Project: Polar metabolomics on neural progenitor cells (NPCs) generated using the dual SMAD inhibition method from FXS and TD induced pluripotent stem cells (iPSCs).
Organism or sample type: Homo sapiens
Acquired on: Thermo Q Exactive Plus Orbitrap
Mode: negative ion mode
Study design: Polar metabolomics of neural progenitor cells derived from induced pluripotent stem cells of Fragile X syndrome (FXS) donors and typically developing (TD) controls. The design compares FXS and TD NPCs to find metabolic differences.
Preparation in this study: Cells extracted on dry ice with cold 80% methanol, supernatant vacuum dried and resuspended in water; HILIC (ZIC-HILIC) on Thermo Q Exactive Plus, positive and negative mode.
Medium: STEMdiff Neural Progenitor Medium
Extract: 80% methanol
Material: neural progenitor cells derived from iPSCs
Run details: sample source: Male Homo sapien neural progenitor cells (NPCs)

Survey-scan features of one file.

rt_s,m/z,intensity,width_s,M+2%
690,252.100,1.7e5,3,-
690,181.072,1.6e5,9,-
690,194.056,1.6e5,6,-
690,188.046,1.5e5,9,-
690,96.044,1.5e5,19,-
690,123.038,1.5e5,10,-
690,164.057,1.5e5,9,-
690,231.089,1.5e5,3,-
690,216.052,1.5e5,9,-
690,257.116,1.4e5,6,-
690,176.065,1.4e5,9,-
690,102.018,1.4e5,48,-
690,234.099,1.4e5,5,-
690,125.071,1.4e5,20,-
690,85.039,1.4e5,6,-
690,282.111,1.3e5,4,-
690,99.055,1.3e5,39,-
690,268.095,1.2e5,4,-
690,273.111,1.2e5,4,-
690,158.054,1.2e5,12,-
694,444.070,1.4e5,10,-
695,158.943,3.1e5,82,-
698,164.057,1.5e5,6,-
698,464.098,1.6e5,10,-
700,304.061,6.0e5,9,4
700,252.924,2.8e5,71,-
700,240.871,2.0e5,30,-
700,312.892,1.3e5,65,-
703,196.928,1.4e5,87,-
705,126.055,1.3e5,65,-
707,117.020,3.3e5,14,-
707,84.019,2.1e5,7,-
707,76.003,1.7e5,20,-
707,143.035,1.5e5,7,-
707,123.030,1.5e5,7,-
707,168.040,1.5e5,7,-
707,76.987,1.4e5,4,-
707,109.003,1.2e5,19,-
710,204.033,2.0e5,19,-
711,248.023,2.5e5,16,-
713,579.028,4.0e5,11,-
713,238.870,1.5e5,31,-
713,152.926,1.3e5,25,-
716,521.984,3.2e5,16,-
716,237.871,1.4e5,32,-
716,234.872,1.2e5,34,-
717,376.100,1.5e5,7,-
718,233.030,3.0e5,10,-
718,145.013,2.3e5,10,-
720,117.019,3.9e5,7,-
720,169.051,2.5e5,32,-
720,148.062,2.2e5,29,-
720,198.954,2.1e5,89,-
720,180.041,1.8e5,36,-
720,223.073,1.8e5,5,-
720,182.046,1.8e5,39,-
720,123.038,1.6e5,40,-
720,158.054,1.6e5,10,-
720,129.029,1.5e5,29,-
720,160.070,1.5e5,30,-
720,131.043,1.4e5,14,-
720,194.056,1.4e5,23,-
720,197.057,1.4e5,6,-
720,176.065,1.4e5,26,-
720,187.081,1.3e5,26,-
720,186.041,1.2e5,13,-
721,155.035,2.0e5,39,-
721,212.057,1.6e5,30,-
721,172.070,1.4e5,33,-
721,206.068,1.3e5,29,-
721,167.045,1.2e5,36,-
723,140.964,2.0e5,71,-
726,325.185,3.0e5,62,-
726,176.941,2.7e5,79,-
727,180.957,2.0e5,69,-
729,122.966,1.7e5,71,-
729,178.072,1.5e5,29,-
732,156.942,1.3e5,75,-
733,117.020,3.6e5,12,-
733,115.014,2.2e5,19,-
733,217.084,1.6e5,36,-
733,93.044,1.2e5,40,-
734,94.003,4.9e5,12,-
734,104.024,2.1e5,19,-
734,76.987,1.8e5,6,-
734,127.014,1.8e5,39,-
734,79.029,1.6e5,17,-
734,84.027,1.6e5,30,-
734,109.003,1.5e5,16,-
734,139.014,1.5e5,26,-
734,72.992,1.5e5,12,-
734,156.040,1.3e5,14,-
736,170.996,2.2e5,61,-
736,169.097,1.3e5,65,-
736,279.164,1.2e5,56,-
739,265.148,2.4e5,61,-
739,311.169,2.0e5,62,-
739,173.957,1.9e5,36,-
739,224.916,1.8e5,76,-
740,154.946,4.0e5,35,-
743,323.146,5.3e5,17,-
743,232.925,2.2e5,29,-
746,153.066,7.6e5,19,-
747,194.905,1.1e6,6,-
747,162.959,5.5e5,36,-
747,237.090,3.2e5,6,-
747,208.934,2.7e5,19,-
747,228.932,2.6e5,4,-
747,174.040,1.7e5,10,-
747,272.883,1.5e5,5,-
747,168.077,1.2e5,9,-
749,94.003,4.1e5,7,-
749,109.003,1.4e5,7,-
749,129.029,1.4e5,6,-
749,207.052,1.3e5,7,-
749,137.071,1.3e5,21,-
749,79.029,1.3e5,9,-
749,187.081,1.2e5,10,-
752,461.990,1.3e5,19,-
752,364.026,5.8e5,16,-
753,111.007,6.7e5,6,-
753,320.047,2.7e5,13,-
754,342.032,3.4e5,13,-
754,137.531,1.4e5,9,-
754,358.009,1.3e5,13,-
756,424.036,9.1e5,11,-
756,641.132,4.8e5,7,-
756,419.988,3.3e5,10,-
756,343.047,3.1e5,14,-
756,128.526,2.6e5,10,-
756,173.008,2.2e5,14,-
756,80.016,1.4e5,11,-
756,502.014,8.3e5,11,-
756,284.041,5.1e5,12,-
756,685.097,3.9e5,10,-
756,328.048,2.7e5,11,-
756,501.017,2.4e5,10,-
756,423.040,2.4e5,11,-
756,579.991,2.0e5,11,-
756,441.984,1.5e5,10,-
756,679.085,1.3e5,10,-
757,132.019,3.9e5,11,-
757,117.020,3.7e5,9,-
757,146.045,2.7e5,13,-
757,380.029,1.9e5,11,-
757,130.050,1.5e5,147,-
758,364.014,2.1e5,15,-
759,138.066,7.6e5,13,-
759,225.089,5.2e5,13,-
759,147.030,5.0e5,13,-
759,196.062,4.9e5,20,-
759,241.084,4.3e5,10,-
759,440.021,3.8e5,16,-
759,226.073,3.5e5,13,-
759,232.084,3.1e5,7,-
759,117.045,2.5e5,14,-
759,220.084,2.5e5,9,-
759,213.078,2.5e5,72,-
759,242.104,2.5e5,13,-
759,126.018,2.1e5,11,-
759,118.003,1.9e5,9,-
759,440.008,1.9e5,14,-
759,234.099,1.9e5,10,-
759,164.057,1.9e5,13,-
759,119.035,1.8e5,11,-
759,269.116,1.7e5,14,-
759,199.097,1.7e5,21,-
759,167.045,1.6e5,13,-
759,242.068,1.6e5,7,-
759,187.098,1.6e5,10,-
759,215.057,1.5e5,6,-
759,123.066,1.4e5,16,-
759,362.018,1.2e5,10,-
759,358.018,2.0e5,14,-
759,418.040,1.3e5,11,-
760,115.029,2.0e5,16,-
760,386.008,1.9e5,18,-
760,201.089,1.7e5,13,-
760,209.067,1.4e5,10,-
762,94.003,8.5e5,10,-
762,462.004,2.7e5,16,-
762,124.014,2.1e5,11,-
762,139.014,1.8e5,13,-
764,228.089,6.5e5,3,-
764,117.019,5.2e5,4,-
764,229.084,4.1e5,3,-
764,243.100,3.8e5,13,-
764,244.084,3.5e5,3,-
764,230.068,3.2e5,3,-
764,240.089,2.9e5,6,-
764,224.094,2.4e5,13,-
764,223.073,2.4e5,5,-
764,282.111,2.1e5,13,-
764,229.073,2.1e5,3,-
764,231.100,2.0e5,9,-
764,221.067,1.9e5,3,-
764,257.079,1.9e5,13,-
764,251.105,1.8e5,7,-
764,268.095,1.7e5,7,-
764,266.116,1.4e5,14,-
764,226.109,1.4e5,6,-
764,256.095,1.3e5,6,-
764,175.025,1.3e5,6,-
766,319.064,1.6e5,16,-
766,136.961,1.4e5,33,-
769,117.020,3.9e5,10,-
769,220.084,2.1e5,3,-
769,144.019,1.5e5,16,-
770,216.928,1.7e5,76,-
773,228.932,2.3e5,20,-
775,76.969,9.9e5,102,-
775,78.958,9.3e5,33,-
776,118.950,1.7e5,168,-
776,115.002,1.2e5,16,-
777,207.052,1.3e5,16,-
779,113.023,1.4e5,247,-
779,71.012,1.2e5,93,-
779,172.070,1.2e5,16,-
780,131.081,7.5e5,7,-
780,117.019,4.7e5,6,-
780,109.003,2.3e5,16,-
780,164.057,1.8e5,10,-
780,156.040,1.7e5,30,-
780,119.035,1.6e5,16,-
780,149.082,1.3e5,30,-
780,204.052,1.3e5,14,-
780,139.014,1.3e5,16,-
780,188.082,1.2e5,14,-
783,103.039,1.6e5,220,-
786,117.020,3.8e5,6,-
787,124.014,1.9e5,19,-
787,271.082,1.5e5,19,-
788,315.046,1.6e5,26,-
789,78.958,9.1e5,26,-
789,306.077,7.0e5,54,-
789,117.019,4.0e5,4,-
789,369.198,3.9e5,15,-
789,293.063,3.5e5,24,-
789,235.079,3.4e5,25,-
789,174.954,2.7e5,42,-
789,139.061,1.5e5,17,-
789,160.070,1.4e5,23,-
789,174.101,1.4e5,17,-
790,213.084,1.9e5,26,-
790,301.051,1.3e5,29,-
792,195.085,9.1e5,27,-
792,122.032,1.3e5,10,-
792,154.086,1.3e5,26,-
793,156.077,2.0e5,24,-
793,253.077,1.7e5,23,-
795,232.925,5.1e5,50,-
795,178.059,2.2e5,17,-
795,182.963,1.5e5,34,-
797,104.024,4.4e5,19,-
797,182.056,3.0e5,20,-
797,109.003,3.0e5,17,-
797,129.029,2.5e5,11,-
797,220.084,2.5e5,6,-
797,99.055,1.8e5,10,-
797,149.082,1.7e5,19,-
797,181.072,1.7e5,19,-
797,152.082,1.7e5,17,-
797,166.025,1.5e5,20,-
797,204.052,1.4e5,17,-
797,163.025,1.2e5,16,-
799,138.066,9.4e5,37,-
799,117.020,6.3e5,11,-
799,178.062,5.4e5,19,-
799,147.030,4.7e5,19,-
799,154.061,4.6e5,43,-
799,143.035,3.1e5,19,-
799,169.051,2.9e5,19,-
799,156.041,2.3e5,7,-
799,164.057,1.9e5,19,-
799,167.045,1.8e5,19,-
799,158.054,1.8e5,20,-
799,215.068,1.7e5,19,-
799,209.067,1.4e5,19,-
799,122.054,1.4e5,17,-
799,235.953,1.3e5,13,-
799,216.052,1.3e5,19,-
799,129.018,1.2e5,13,-
800,115.014,4.4e5,19,-
800,76.003,3.8e5,17,-
800,72.992,2.5e5,11,-
800,85.003,2.5e5,7,-
800,174.041,2.3e5,19,-
800,215.093,2.2e5,24,-
800,136.014,2.2e5,19,-
800,257.116,1.9e5,6,-
800,227.068,1.9e5,19,-
800,178.072,1.8e5,20,-
800,207.052,1.7e5,7,-
800,101.034,1.6e5,62,-
800,186.041,1.5e5,19,-
800,174.030,1.5e5,16,-
800,93.027,1.4e5,10,-
800,197.057,1.4e5,20,-
800,106.044,1.4e5,7,-
800,201.041,1.3e5,10,-
800,203.068,1.2e5,16,-
800,192.088,1.2e5,16,-
802,194.905,1.0e6,76,-
802,116.927,8.6e5,75,-
803,195.905,1.8e5,79,-
805,154.086,1.3e5,52,-
807,117.019,5.3e5,9,-
807,255.100,3.4e5,4,-
807,107.036,2.7e5,10,-
807,220.084,2.3e5,4,-
807,267.101,2.2e5,6,-
807,259.095,1.8e5,5,-
807,156.041,1.6e5,10,-
807,285.111,1.5e5,4,-
807,199.097,1.5e5,59,-
807,216.052,1.5e5,6,-
807,131.043,1.4e5,6,-
807,283.095,1.3e5,6,-
807,227.093,1.2e5,4,-
810,194.939,1.3e5,23,-
812,182.963,1.3e5,56,-
818,112.936,3.9e5,13,-
818,119.035,2.6e5,7,-
818,220.084,2.1e5,3,-
818,154.025,1.8e5,9,-
818,121.059,1.2e5,7,-
818,165.030,1.2e5,7,-
819,102.018,1.5e5,17,-
819,186.067,1.5e5,16,-
820,208.934,3.0e5,79,-
820,272.884,2.2e5,49,-
820,103.039,1.5e5,50,-
820,210.931,1.3e5,13,-
820,204.913,1.2e5,12,-
822,136.961,1.4e5,32,-
823,220.084,2.7e5,6,-
823,221.068,1.9e5,3,-
823,139.061,1.8e5,24,-
823,85.039,1.3e5,24,-
823,143.045,1.3e5,17,-
823,190.081,1.3e5,6,-
825,165.066,1.5e5,20,-
826,197.057,1.7e5,12,-
828,117.020,4.4e5,6,-
829,164.071,1.4e5,12,-
829,238.085,1.3e5,13,-
832,90.026,1.6e5,33,-
835,107.060,1.2e5,26,-
836,76.987,1.9e5,13,-
838,109.003,2.4e5,7,-
838,164.057,1.8e5,9,-
838,192.041,1.6e5,23,-
838,85.003,1.5e5,10,-
838,106.036,1.4e5,10,-
839,117.020,6.2e5,4,-
839,158.071,3.7e5,26,-
839,197.083,1.6e5,79,-
839,119.043,1.6e5,6,-
839,186.041,1.6e5,6,-
839,233.104,1.4e5,3,-
842,136.961,1.2e5,32,-
843,87.019,1.2e5,12,-
845,84.019,3.7e5,33,-
846,99.055,1.6e5,111,-
851,107.060,1.5e5,45,-
851,188.065,1.2e5,14,-
851,188.939,1.2e5,33,-
854,117.020,7.5e5,13,-
854,200.057,6.4e5,35,-
854,133.059,5.8e5,74,-
854,213.089,5.6e5,48,-
854,225.089,5.2e5,35,-
854,185.046,4.8e5,33,-
854,183.067,4.6e5,36,-
854,211.073,4.4e5,35,-
854,199.073,4.1e5,48,-
854,230.068,3.6e5,26,-
854,244.084,3.5e5,32,-
854,143.035,3.5e5,48,-
854,240.089,3.2e5,33,-
854,242.105,3.0e5,9,-
854,182.046,2.7e5,35,-
854,201.089,2.5e5,48,-
854,253.085,2.5e5,12,-
854,258.100,2.4e5,3,-
854,188.046,2.3e5,39,-
854,158.054,2.3e5,25,-
854,227.069,2.2e5,26,-
854,215.057,2.2e5,49,-
854,160.070,2.1e5,36,-
854,248.079,1.8e5,3,-
854,231.100,1.8e5,20,-
854,252.101,1.8e5,23,-
854,268.096,1.8e5,33,-
854,188.082,1.7e5,35,-
854,273.111,1.7e5,39,-
854,149.071,1.7e5,61,-
854,151.070,1.7e5,25,-
854,294.112,1.6e5,22,-
854,211.062,1.6e5,22,-
